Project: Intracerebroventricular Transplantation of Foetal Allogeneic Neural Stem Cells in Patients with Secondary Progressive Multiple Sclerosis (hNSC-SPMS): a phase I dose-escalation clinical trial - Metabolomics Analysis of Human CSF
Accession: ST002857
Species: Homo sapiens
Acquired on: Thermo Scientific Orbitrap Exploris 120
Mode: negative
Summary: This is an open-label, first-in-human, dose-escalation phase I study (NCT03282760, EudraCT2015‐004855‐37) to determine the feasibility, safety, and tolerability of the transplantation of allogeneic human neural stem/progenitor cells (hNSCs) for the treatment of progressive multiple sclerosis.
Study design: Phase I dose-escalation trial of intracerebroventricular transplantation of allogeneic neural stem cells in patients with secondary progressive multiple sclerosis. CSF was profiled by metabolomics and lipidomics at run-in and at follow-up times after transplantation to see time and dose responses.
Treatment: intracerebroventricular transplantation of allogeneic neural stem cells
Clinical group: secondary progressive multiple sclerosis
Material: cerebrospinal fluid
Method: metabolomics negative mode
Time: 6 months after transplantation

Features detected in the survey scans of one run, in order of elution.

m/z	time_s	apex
212.835	119	2.6e5
214.833	119	2.4e5
253.075	119	1.9e5
312.731	119	1.9e5
337.184	119	1.7e5
147.959	119	1.4e5
310.733	119	1.1e5
236.879	119	9.1e4
277.181	119	7.6e4
114.936	119	6.9e4
221.801	119	1.2e6
225.796	119	7.5e5
123.902	119	6.3e5
147.947	119	3.9e5
314.729	119	1.2e5
208.109	119	8.9e4
156.067	119	7.3e4
407.187	120	5.7e5
410.162	120	1.8e5
332.174	120	1.7e5
125.899	120	1.7e5
425.110	120	1.5e5
307.155	120	1.0e5
385.140	120	1.0e5
303.181	120	9.4e4
251.078	120	7.9e4
475.175	120	6.8e4
150.002	120	4.1e5
136.863	120	3.9e5
383.143	120	3.7e5
129.092	120	2.1e5
239.023	120	1.3e5
361.166	120	1.2e5
149.061	120	1.3e6
441.253	121	1.3e6
199.134	121	7.0e5
485.279	121	7.0e5
178.077	121	6.0e5
805.381	121	1.4e5
228.991	121	1.0e5
158.910	121	7.5e4
353.014	121	1.2e6
257.176	121	6.4e5
318.036	121	6.1e5
355.011	121	5.7e5
275.114	121	5.1e5
261.098	121	4.6e5
319.034	121	4.4e5
364.041	121	2.9e5
354.012	121	2.8e5
415.234	121	2.4e5
380.033	121	2.4e5
379.055	121	2.3e5
321.120	121	2.3e5
361.027	121	2.1e5
573.331	121	2.0e5
365.039	121	1.8e5
211.134	121	1.4e5
377.299	121	1.2e5
269.212	121	1.2e5
269.176	121	1.1e5
367.216	121	1.0e6
708.349	121	6.5e5
302.005	121	3.3e5
403.197	121	2.8e5
303.003	121	2.3e5
409.236	121	2.1e5
336.982	121	1.7e5
389.182	121	1.2e5
653.302	121	1.0e5
241.108	121	7.1e4
179.986	121	5.8e5
291.160	121	2.0e5
313.042	121	1.9e5
479.118	121	1.4e5
171.832	121	1.3e5
138.965	121	8.2e4
253.144	121	7.4e4
112.988	121	7.0e4
411.242	122	4.0e5
335.117	122	3.9e5
445.296	122	3.5e5
357.123	122	2.7e5
358.993	122	1.4e5
431.032	122	1.1e5
238.877	122	9.0e4
523.134	122	7.5e4
180.957	122	5.0e5
300.026	122	4.8e5
237.044	122	4.8e5
259.119	122	3.4e5
335.135	122	2.9e5
277.130	122	2.9e5
311.117	122	2.6e5
175.076	122	1.9e5
152.035	122	1.7e5
554.346	122	7.8e4
85.030	122	7.4e4
316.075	122	4.5e5
302.059	122	3.3e5
